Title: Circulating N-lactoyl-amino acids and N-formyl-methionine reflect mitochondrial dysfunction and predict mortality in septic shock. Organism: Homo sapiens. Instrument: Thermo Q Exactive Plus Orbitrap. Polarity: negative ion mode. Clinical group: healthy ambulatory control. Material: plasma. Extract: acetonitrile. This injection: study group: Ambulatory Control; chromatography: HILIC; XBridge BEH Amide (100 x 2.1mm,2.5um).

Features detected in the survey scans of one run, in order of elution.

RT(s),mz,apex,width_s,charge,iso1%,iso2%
158,167.035,4.4e4,48,-,-,-
158,237.062,3.8e4,23,-,-,-
158,310.935,3.8e4,14,-,-,-
158,105.019,3.8e4,16,-,-,-
158,170.082,3.8e4,21,-,-,-
158,503.323,3.3e4,39,-,-,-
158,167.108,3.3e4,21,-,-,-
158,190.051,3.2e4,9,-,-,-
158,235.134,2.9e4,8,-,-,-
160,96.970,2.8e5,18,-,-,-
160,131.035,2.8e5,21,-,-,-
160,190.994,1.7e5,29,-,-,-
160,499.291,1.4e5,23,1,28,-
160,173.082,1.0e5,11,-,-,-
160,144.996,8.1e4,13,-,-,-
160,367.104,7.0e4,15,-,-,-
160,460.292,5.4e4,28,-,-,-
160,173.004,4.4e4,17,-,-,-
160,214.955,4.4e4,22,-,-,-
160,274.976,4.3e4,13,-,-,-
160,165.019,4.3e4,42,-,-,-
160,265.057,4.2e4,17,-,-,-
160,425.231,3.6e4,27,-,-,-
160,209.978,3.4e4,16,-,-,-
160,277.986,3.3e4,6,-,-,-
160,170.997,3.2e4,8,-,-,-
160,103.957,3.2e4,30,-,-,-
161,213.017,6.6e5,14,1,7,34
161,219.037,5.0e5,13,-,-,-
161,117.051,1.2e5,8,-,-,-
161,149.046,1.1e5,16,-,-,-
161,194.004,9.8e4,30,-,-,-
161,137.036,8.7e4,13,-,-,-
161,148.983,7.1e4,29,-,-,-
161,208.062,5.8e4,32,-,-,-
161,228.028,5.8e4,24,-,-,-
161,204.978,3.6e4,13,-,-,-
161,217.965,3.4e4,27,-,-,-
161,240.028,3.4e4,9,-,-,-
161,121.033,3.4e4,29,-,-,-
161,198.065,3.3e4,9,-,-,-
161,268.067,3.3e4,19,-,-,-
161,192.973,3.0e4,8,-,-,-
162,221.034,1.6e5,14,-,-,-
162,183.061,9.6e4,19,-,-,-
162,74.024,6.4e4,18,-,-,-
162,530.310,5.2e4,13,-,-,-
162,87.000,3.8e4,16,-,-,-
162,206.968,2.9e4,29,-,-,-
163,118.041,3.5e5,31,-,-,-
163,210.044,7.3e4,20,-,-,-
163,89.043,7.1e4,29,-,-,-
163,117.013,5.6e4,14,-,-,-
163,151.993,5.6e4,29,-,-,-
163,117.049,4.4e4,15,-,-,-
163,201.020,3.4e4,23,-,-,-
163,243.082,3.2e4,11,-,-,-
163,170.991,3.1e4,17,-,-,-
163,215.033,2.9e4,11,-,-,-
165,209.068,5.4e5,16,1,11,-
165,197.032,2.0e5,16,-,-,-
165,136.052,1.9e5,18,-,-,-
165,125.900,6.7e4,26,-,-,-
165,87.036,6.7e4,11,-,-,-
165,157.051,6.3e4,26,-,-,-
165,260.064,5.8e4,11,-,-,-
165,165.078,4.5e4,13,-,-,-
165,274.087,3.2e4,13,-,-,-
166,125.036,2.9e5,11,-,-,-
166,203.042,1.2e5,10,-,-,-
166,165.092,1.1e5,21,-,-,-
166,147.977,5.8e4,21,-,-,-
166,140.047,4.6e4,11,-,-,-
166,506.265,3.3e4,22,-,-,-
166,117.041,3.3e4,19,-,-,-
167,197.007,3.7e5,20,1,9,-
167,227.087,2.5e5,13,-,-,-
167,167.066,2.1e5,11,-,-,-
167,570.341,1.8e5,27,1,32,-
167,86.970,1.5e5,25,-,-,-
167,221.999,1.3e5,21,-,-,-
167,130.011,1.3e5,24,-,-,-
167,317.099,1.0e5,9,-,-,-
167,225.009,5.9e4,20,-,-,-
167,122.025,5.8e4,16,-,-,-
167,212.981,4.4e4,17,-,-,-
167,234.048,3.9e4,26,-,-,-
167,553.326,3.5e4,21,-,-,-
167,199.038,3.5e4,7,-,-,-
167,205.039,3.2e4,8,-,-,-
167,305.253,2.9e4,9,-,-,-
168,257.078,6.7e5,11,1,12,-
168,143.108,6.3e5,20,-,-,-
168,200.017,5.2e5,20,-,-,-
168,203.027,1.8e5,19,-,-,-
168,117.051,1.7e5,15,-,-,-
168,117.059,1.4e5,21,-,-,-
168,90.016,1.2e5,12,-,-,-
168,349.202,7.9e4,26,1,24,-
168,117.061,6.3e4,22,-,-,-
168,87.013,6.0e4,19,-,-,-
168,345.094,5.2e4,10,-,-,-
168,90.023,5.1e4,15,-,-,-
168,215.990,5.1e4,16,-,-,-
168,211.055,4.2e4,10,-,-,-
168,310.015,4.1e4,14,-,-,-
168,210.088,3.6e4,10,-,-,-
168,237.973,3.5e4,19,-,-,-
170,320.074,3.5e5,11,1,14,-
170,169.012,3.1e5,25,1,8,-
170,87.012,1.5e5,15,-,-,-
170,90.022,1.2e5,16,-,-,-
170,227.054,8.3e4,17,-,-,-
170,281.124,7.4e4,11,-,-,-
170,87.014,4.3e4,10,-,-,-
170,163.061,4.2e4,10,-,-,-
170,245.231,4.1e4,16,-,-,-
170,171.986,3.5e4,14,-,-,-
170,155.007,3.4e4,22,-,-,-
170,289.221,3.4e4,12,-,-,-
170,90.024,3.3e4,10,-,-,-
170,145.041,2.9e4,25,-,-,-
171,127.001,2.3e5,31,-,-,-
171,117.060,1.9e5,22,1,11,78
171,84.009,1.6e5,54,-,-,-
171,199.059,8.4e4,18,-,-,-
171,349.242,6.7e4,17,-,-,-
171,497.178,6.7e4,7,-,-,-
171,99.045,6.0e4,32,-,-,-
171,145.025,5.3e4,21,-,-,-
171,348.104,4.6e4,10,-,-,-
171,313.025,3.5e4,21,-,-,-
171,90.029,3.2e4,16,-,-,-
172,172.022,2.3e5,24,-,-,-
172,218.989,9.1e4,21,-,-,-
172,282.048,9.1e4,18,-,-,-
172,144.967,8.0e4,21,-,-,-
172,349.090,7.2e4,15,-,-,-
172,144.111,6.5e4,17,-,-,-
172,230.064,5.9e4,16,-,-,-
172,374.083,4.8e4,12,-,-,-
172,436.136,4.6e4,5,-,-,-
172,122.024,4.5e4,7,-,-,-
172,155.046,4.1e4,11,-,-,-
172,166.027,3.7e4,14,-,-,-
172,523.156,3.7e4,15,-,-,-
172,94.005,3.6e4,88,-,-,-
172,365.088,3.4e4,13,-,-,-
172,300.039,3.3e4,26,-,-,-
172,223.082,2.9e4,7,-,-,-
172,184.098,2.9e4,23,-,-,-
173,128.035,2.0e5,25,-,-,-
173,71.050,8.8e4,24,-,-,-
173,111.009,7.5e4,25,-,-,-
173,324.070,5.9e4,17,-,-,-
173,149.945,3.5e4,26,-,-,-
174,125.024,1.1e5,26,-,-,-
174,236.010,7.2e4,18,-,-,-
174,352.100,5.7e4,13,-,-,-
174,101.981,5.0e4,23,-,-,-
174,137.024,4.9e4,60,-,-,-
174,359.026,4.5e4,17,-,-,-
174,239.076,3.4e4,16,-,-,-
174,288.049,3.3e4,7,-,-,-
176,117.098,6.7e4,7,-,-,-
176,301.067,6.0e4,20,-,-,-
176,119.068,5.2e4,22,-,-,-
176,243.171,5.1e4,24,-,-,-
176,545.138,4.6e4,8,-,-,-
176,371.072,4.5e4,13,-,-,-
176,155.071,4.3e4,35,-,-,-
176,267.109,3.8e4,11,-,-,-
176,240.027,3.7e4,11,-,-,-
176,359.051,3.4e4,18,-,-,-
176,501.174,3.3e4,13,-,-,-
176,356.090,3.2e4,7,-,-,-
176,398.104,2.9e4,16,-,-,-
177,151.061,2.9e5,10,-,-,-
177,146.966,2.4e5,18,-,-,-
177,343.077,1.3e5,20,1,16,-
177,263.028,9.8e4,15,-,-,-
177,217.089,6.2e4,8,-,-,-
177,277.048,5.3e4,18,-,-,-
177,307.089,4.7e4,6,-,-,-
177,293.094,4.1e4,10,-,-,-
177,186.041,4.1e4,27,-,-,-
177,353.115,4.1e4,10,-,-,-
177,198.023,4.0e4,8,-,-,-
177,328.985,3.2e4,35,-,-,-
177,178.060,3.1e4,27,-,-,-
178,116.929,7.4e5,15,-,-,-
178,131.071,4.3e5,22,1,6,-
178,154.000,1.6e5,11,-,-,-
178,200.033,1.3e5,16,-,-,-
178,149.082,1.1e5,11,-,-,-
178,139.076,4.4e4,26,-,-,-
178,477.214,3.8e4,35,-,-,-
178,84.029,3.8e4,70,-,-,-
178,321.030,3.1e4,18,-,-,-
178,135.020,2.9e4,59,-,-,-
179,261.074,4.0e5,21,1,14,-
179,217.108,3.7e5,20,-,-,-
179,284.089,1.1e5,11,-,-,-
179,321.096,9.4e4,20,-,-,-
179,317.066,4.9e4,9,-,-,-
179,191.010,3.3e4,15,-,-,-
179,91.040,3.1e4,6,-,-,-
179,320.065,3.1e4,6,-,-,-
179,152.046,3.0e4,15,-,-,-
179,274.976,2.9e4,11,-,-,-
181,341.110,3.7e4,6,-,-,-
181,367.039,3.3e4,18,-,-,-
183,177.040,2.0e5,34,-,-,-
183,275.997,5.4e4,14,-,-,-
183,222.937,5.0e4,26,-,-,-
183,122.025,4.4e4,7,-,-,-
183,383.070,3.9e4,17,-,-,-
183,263.054,3.4e4,8,-,-,-
184,147.066,1.4e5,29,-,-,-
184,213.002,8.3e4,10,-,-,-
184,203.033,3.4e4,9,-,-,-
184,216.034,3.2e4,9,-,-,-
186,124.002,2.3e5,62,-,-,-
186,223.020,3.7e4,12,-,-,-
186,260.054,3.4e4,15,-,-,-
186,135.012,3.4e4,9,-,-,-
186,156.965,3.3e4,27,-,-,-
187,192.990,1.2e5,10,-,-,-
187,319.033,9.6e4,21,-,-,-
187,483.162,9.0e4,5,-,-,-
187,245.129,4.2e4,10,-,-,-
187,120.057,3.9e4,32,-,-,-
187,99.957,3.0e4,8,-,-,-
187,127.004,3.0e4,17,-,-,-
188,111.020,5.7e5,6,-,-,-
188,306.058,5.5e5,9,1,11,-
188,435.089,3.0e5,5,1,19,-
188,119.947,2.2e5,6,-,-,-
188,297.051,2.0e5,6,-,-,-
188,407.280,7.3e4,18,-,-,-
188,299.048,7.0e4,5,-,-,-
188,121.944,5.6e4,6,-,-,-
188,218.111,4.5e4,17,-,-,-
188,152.939,4.0e4,10,-,-,-
189,136.892,6.8e5,4,-,-,-
189,96.922,5.3e5,4,-,-,-
189,98.967,2.5e5,4,-,-,-
189,303.083,2.3e5,11,-,-,-
189,195.811,1.6e5,15,-,-,-
189,425.121,9.8e4,8,-,-,-
189,106.041,8.9e4,43,-,-,-
189,383.047,6.6e4,5,-,-,-
189,195.087,5.9e4,8,-,-,-
190,85.030,7.0e5,6,1,6,-
190,288.922,7.0e5,6,-,-,-
190,286.925,6.3e5,6,-,-,-
190,108.902,4.5e5,4,-,-,-
190,186.056,3.9e5,11,1,14,-
190,581.241,2.8e5,13,1,35,-
190,167.837,2.8e5,14,-,-,-
190,250.949,2.7e5,7,-,-,-
190,201.027,2.4e5,7,-,-,-
190,142.066,2.1e5,11,-,-,-
190,290.919,1.9e5,7,-,-,-
190,158.021,1.5e5,7,-,-,-
190,443.075,1.5e5,7,-,-,-
190,115.015,1.4e5,15,-,-,-
190,92.026,1.3e5,36,-,-,-
190,339.050,1.2e5,6,-,-,-
190,269.150,1.2e5,6,-,-,-
190,252.946,1.0e5,6,-,-,-
190,129.014,7.5e4,12,-,-,-
190,173.829,5.2e4,11,-,-,-
190,244.059,4.5e4,5,-,-,-
192,171.008,6.6e5,6,-,-,-
192,258.992,2.2e5,14,-,-,-
192,171.832,1.8e5,13,-,-,-
192,168.858,1.2e5,11,-,-,-
192,281.106,1.2e5,6,-,-,-
192,200.056,1.1e5,9,-,-,-
192,337.041,1.1e5,8,-,-,-
192,617.218,9.6e4,8,-,-,-
192,214.837,7.2e4,9,-,-,-
192,136.028,7.0e4,7,-,-,-
192,135.971,5.3e4,90,-,-,-
192,198.840,5.0e4,5,-,-,-
192,220.887,4.0e4,46,-,-,-
192,245.139,4.0e4,8,-,-,-
193,280.037,5.7e5,8,-,-,-
193,188.035,5.4e5,7,1,10,-
193,99.009,3.7e5,41,-,-,-
193,123.902,3.6e5,18,-,-,-
193,154.881,3.4e5,11,-,-,-
193,71.014,3.2e5,15,-,-,-
193,212.839,3.2e5,11,-,-,-
193,197.032,2.6e5,9,-,-,-
193,110.025,2.5e5,9,-,-,-
193,158.871,2.1e5,12,-,-,-
193,281.020,1.9e5,8,-,-,-
193,112.047,1.5e5,8,-,-,-
193,226.816,1.5e5,11,-,-,-
193,282.033,1.5e5,8,-,-,-
193,144.045,1.3e5,9,-,-,-
193,301.051,1.2e5,12,-,-,-
193,365.088,9.8e4,9,-,-,-
193,152.035,9.4e4,11,-,-,-
193,286.049,8.5e4,11,-,-,-
193,134.047,8.4e4,25,-,-,-
193,140.035,7.8e4,11,-,-,-
193,503.323,7.3e4,6,-,-,-
193,82.030,6.7e4,11,-,-,-
193,277.096,6.7e4,9,-,-,-
193,202.072,6.7e4,9,-,-,-
193,340.736,6.6e4,9,-,-,-
193,300.749,6.3e4,9,-,-,-
193,246.044,6.3e4,7,-,-,-
193,236.057,6.0e4,11,-,-,-
193,382.721,5.9e4,9,-,-,-
193,70.261,5.8e4,7,-,-,-
193,273.057,5.7e4,13,-,-,-
193,262.620,5.7e4,12,-,-,-
193,253.085,4.5e4,6,-,-,-
193,132.020,4.5e4,108,-,-,-
193,316.045,4.3e4,14,-,-,-
193,199.011,4.1e4,6,-,-,-
193,118.005,3.5e4,90,-,-,-
194,177.023,7.5e5,11,1,8,6
194,221.030,6.3e5,12,1,12,-
194,270.798,5.9e5,11,-,-,-
194,210.842,5.8e5,11,-,-,-
194,98.967,5.2e5,9,-,-,-
194,108.902,5.2e5,12,-,-,-
194,161.009,5.0e5,15,-,-,-
194,266.804,4.8e5,11,-,-,-
194,208.845,4.2e5,11,-,-,-
194,135.895,3.9e5,15,-,-,-
194,214.028,3.9e5,8,-,-,-
194,110.899,3.8e5,14,-,-,-
194,162.839,3.4e5,23,-,-,-
194,326.759,3.1e5,9,-,-,-
194,284.775,2.8e5,12,-,-,-
194,328.757,2.7e5,9,-,-,-
194,134.061,2.6e5,8,-,-,-
194,149.045,2.6e5,11,-,-,-
194,484.284,2.1e5,9,1,27,46
194,293.998,1.9e5,9,-,-,-
194,286.772,1.8e5,12,-,-,-
194,476.182,1.6e5,9,1,26,-
194,222.968,1.6e5,14,-,-,-
194,216.025,1.4e5,8,-,-,-
194,324.762,1.3e5,11,-,-,-
194,239.103,1.3e5,12,-,-,-
194,160.868,1.3e5,13,-,-,-
194,137.892,1.3e5,15,-,-,-
194,344.730,1.2e5,9,-,-,-
194,215.033,1.1e5,12,-,-,-
194,166.984,1.1e5,15,-,-,-
194,300.068,1.1e5,12,-,-,-
194,125.900,1.0e5,14,-,-,-
194,228.813,9.9e4,11,-,-,-
194,170.997,9.3e4,9,-,-,-
194,402.689,9.0e4,11,-,-,-
194,245.026,8.9e4,8,-,-,-
194,302.065,8.8e4,9,-,-,-
194,442.677,8.2e4,9,-,-,-
194,182.032,7.9e4,14,-,-,-
194,211.098,7.6e4,14,-,-,-
194,433.236,7.2e4,12,-,-,-
194,263.084,6.9e4,7,-,-,-
194,309.101,6.9e4,12,-,-,-
194,446.671,6.5e4,8,-,-,-
194,204.030,6.1e4,9,-,-,-
194,442.142,5.9e4,13,-,-,-
194,162.866,5.8e4,12,-,-,-
194,110.036,5.7e4,15,-,-,-
194,388.712,5.6e4,9,-,-,-
194,182.046,5.6e4,33,-,-,-
194,274.792,5.5e4,6,-,-,-
194,249.088,5.5e4,11,-,-,-
194,196.843,5.4e4,8,-,-,-
194,462.645,5.2e4,8,-,-,-
194,251.129,4.4e4,15,-,-,-
194,294.179,4.4e4,17,-,-,-
194,202.960,4.1e4,14,-,-,-
194,126.019,4.0e4,8,-,-,-
194,302.747,3.5e4,7,-,-,-
195,261.008,4.0e5,12,1,11,-
195,169.834,3.8e5,14,-,-,-
195,113.049,3.3e5,9,-,-,-
195,160.842,3.1e5,42,-,-,-
195,265.061,2.9e5,12,-,-,-
195,261.087,2.5e5,7,-,-,-
195,219.037,2.4e5,9,-,-,-
195,145.014,2.2e5,13,-,-,-
195,439.161,2.1e5,13,1,23,-
195,197.808,2.0e5,14,-,-,-
195,159.030,1.9e5,25,-,-,-
195,407.171,1.8e5,13,-,-,-
195,132.900,1.8e5,15,-,-,-
195,272.795,1.8e5,11,-,-,-
